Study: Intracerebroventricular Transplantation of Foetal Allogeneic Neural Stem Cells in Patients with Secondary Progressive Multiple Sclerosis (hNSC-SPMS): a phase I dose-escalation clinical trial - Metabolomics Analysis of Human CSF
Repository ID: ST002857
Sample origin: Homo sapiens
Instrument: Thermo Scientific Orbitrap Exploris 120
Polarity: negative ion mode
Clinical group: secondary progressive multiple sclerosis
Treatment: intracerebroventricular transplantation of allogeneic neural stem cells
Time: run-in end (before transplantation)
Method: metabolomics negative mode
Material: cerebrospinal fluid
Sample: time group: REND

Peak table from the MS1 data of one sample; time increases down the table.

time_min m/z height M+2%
3.11 388.2986 2.1e5 -
3.11 473.3850 2.0e5 -
3.11 412.3434 2.0e5 -
3.11 501.0861 1.8e5 -
3.11 635.4106 1.6e5 -
3.11 505.0516 1.3e5 -
3.11 446.1391 9.8e4 -
3.11 392.3176 9.6e4 -
3.11 240.0810 9.4e4 -
3.11 329.2883 8.3e4 -
3.11 171.1027 8.1e4 -
3.11 291.2000 7.0e4 -
3.11 365.0882 6.8e4 -
3.11 224.0279 6.9e5 8
3.11 371.0659 3.1e5 -
3.11 241.0390 1.6e5 -
3.11 366.2223 1.1e5 -
3.11 481.0615 1.0e5 -
3.11 172.9579 8.0e4 -
3.11 421.0950 6.9e4 -
3.11 463.0955 6.6e4 -
3.12 445.0848 1.0e6 18
3.12 299.0264 7.5e5 -
3.12 225.0251 4.4e5 -
3.12 374.0440 3.7e5 -
3.12 375.0421 2.6e5 -
3.12 94.9808 1.6e5 -
3.12 300.0256 1.4e5 -
3.12 301.0233 1.2e5 -
3.12 505.1060 1.0e5 -
3.12 103.0401 9.8e4 -
3.12 421.1483 9.4e4 -
3.12 491.3590 4.7e5 -
3.12 467.3146 3.4e5 37
3.12 441.2629 1.8e5 -
3.12 519.1037 1.6e5 -
3.12 180.0336 1.5e5 -
3.12 465.0732 8.4e4 -
3.12 377.2903 8.1e4 -
3.12 222.1248 7.0e4 -
3.13 614.1254 5.3e5 31
3.13 551.1299 4.6e5 29
3.13 521.1008 2.5e5 -
3.13 536.3808 2.3e5 -
3.13 591.0999 2.2e5 -
3.13 389.0404 2.1e5 -
3.13 171.1391 8.3e4 -
3.13 163.0401 8.0e4 -
3.13 298.1564 7.6e4 -
3.13 190.8847 7.5e4 -
3.13 767.0431 7.0e4 -
3.13 128.0353 6.8e4 -
3.13 136.8917 7.7e5 -
3.13 135.8948 2.6e5 -
3.13 599.5258 1.3e5 -
3.13 687.5779 1.3e5 -
3.13 871.1448 8.8e4 -
3.13 801.0670 8.4e4 -
3.13 799.0692 8.2e4 -
3.13 153.8686 7.1e4 -
3.14 158.8709 1.4e5 -
3.14 129.0557 1.2e5 -
3.14 873.1428 9.9e4 -
3.14 595.1018 8.8e5 26
3.14 275.0544 8.3e5 42
3.14 631.0784 8.1e5 64
3.14 417.3406 7.0e5 -
3.14 313.1916 4.2e5 30
3.14 658.0974 2.2e5 49
3.14 717.3563 1.5e5 -
3.14 395.1507 1.3e5 -
3.14 721.1283 1.1e5 -
3.14 276.0538 1.1e5 -
3.14 663.5059 9.7e4 -
3.14 723.1261 9.7e4 -
3.14 340.2104 9.7e4 -
3.14 485.2711 8.9e4 -
3.14 121.0295 8.8e4 -
3.14 349.0551 8.6e4 -
3.14 443.2599 8.2e4 -
3.14 215.0328 6.9e4 -
3.14 355.1582 6.8e4 -
3.14 511.4732 9.1e5 -
3.14 729.6255 8.4e5 13
3.14 533.4552 7.8e5 -
3.14 337.2361 7.7e5 -
3.14 126.9050 6.2e5 -
3.14 495.3180 5.1e5 -
3.14 561.4378 2.3e5 -
3.14 301.2384 1.7e5 -
3.14 323.2204 1.5e5 -
3.14 613.5597 1.4e5 -
3.14 291.2096 1.2e5 -
3.14 807.6026 1.1e5 -
3.14 789.5921 9.8e4 -
3.14 897.8132 8.6e4 -
3.14 130.9573 7.0e4 -
3.14 654.4617 6.7e4 -
3.15 311.2957 2.0e5 -
3.15 248.5817 1.4e5 -
3.15 171.8318 8.7e4 -
3.15 588.5284 8.3e4 -
3.15 917.0601 7.9e4 95
3.15 883.0826 7.8e4 -
3.15 882.0834 6.9e4 -
3.15 927.3398 3.4e5 50
3.15 791.3752 2.3e5 -
3.15 953.1223 7.4e4 -
3.16 734.0957 1.4e6 41
3.16 789.0354 5.3e5 50
3.16 80.9169 5.2e5 -
3.16 123.9021 4.3e5 -
3.16 731.1209 1.1e6 43
3.16 581.1404 2.2e5 -
3.16 717.1051 2.0e5 -
3.16 718.1058 1.5e5 -
3.16 241.0727 9.6e4 -
3.16 126.9359 7.9e4 -
3.17 248.0800 3.8e5 -
3.17 242.1761 3.3e5 -
3.17 157.1234 1.7e5 -
3.17 954.1231 7.6e4 45
3.17 133.9918 6.5e4 -
3.17 221.1215 6.1e5 -
3.18 893.1561 6.0e5 66
3.18 575.1050 3.9e5 -
3.18 956.1512 1.5e5 65
3.18 372.0653 7.1e4 -
3.18 595.1561 1.5e6 24
3.18 445.0847 1.1e6 21
3.18 929.1328 6.3e5 86
3.18 598.1308 5.2e5 26
3.18 425.0710 1.3e5 -
3.18 817.3909 9.7e4 40
3.19 611.5441 1.3e6 12
3.19 65.0145 7.7e5 -
3.19 377.2365 7.2e5 -
3.19 339.2071 2.1e5 -
3.19 161.9136 1.8e5 -
3.19 521.3335 1.5e5 -
3.19 585.4865 1.5e5 -
3.19 655.0686 1.5e5 -
3.19 256.8463 1.3e5 -
3.19 372.2940 1.0e5 -
3.19 443.3563 9.5e4 -
3.19 516.3910 9.2e4 -
3.19 317.2253 8.4e4 -
3.19 587.4535 7.7e4 -
3.19 121.9441 6.5e4 -
3.19 363.2517 4.1e5 -
3.19 745.1183 3.3e5 39
3.19 781.0947 2.7e5 79
3.19 755.6411 2.6e5 -
3.19 596.1022 1.2e5 -
3.19 808.1135 1.0e5 -
3.19 872.1454 6.6e4 -
3.20 339.3267 7.3e4 -
3.20 631.0784 9.4e5 61
3.20 373.0452 8.8e5 16
3.20 574.1086 7.0e5 -
3.20 365.2185 5.7e5 11
3.20 305.1974 5.5e5 -
3.20 341.1740 5.3e5 -
3.20 343.1710 2.1e5 -
3.20 326.1878 1.8e5 -
3.20 635.0726 1.7e5 -
3.20 393.2958 1.2e5 -
3.20 658.0975 1.0e5 -
3.20 535.4126 9.8e4 -
3.20 817.1578 9.8e4 -
3.20 804.1606 9.5e4 -
3.20 351.2028 9.4e4 -
3.20 509.1184 7.1e4 -
3.21 655.1230 4.8e5 30
3.21 201.9061 1.3e5 -
3.21 300.0259 9.7e4 -
3.21 824.1148 8.8e4 -
3.21 240.0772 8.0e4 -
3.21 142.0203 7.2e4 -
3.21 857.0930 4.1e5 92
3.21 884.1122 1.1e5 56
3.22 301.0233 6.8e4 -
3.22 685.1151 2.4e5 45
3.22 132.9002 1.1e5 -
3.22 160.9375 9.3e4 -
3.22 474.3883 7.7e4 -
3.23 669.2984 8.7e4 -
3.23 306.2010 6.5e4 -
3.23 583.2564 1.1e6 7
3.23 605.2384 2.4e5 -
3.23 172.9579 1.0e5 -
3.23 279.1636 8.5e4 -
3.23 587.3393 6.4e5 52
3.23 291.1244 5.2e5 -
3.23 639.5573 4.9e5 -
3.23 470.2787 3.0e5 -
3.23 569.3287 1.6e5 -
3.23 653.4592 1.5e5 -
3.24 457.2263 1.4e6 -
3.24 400.3069 8.9e5 -
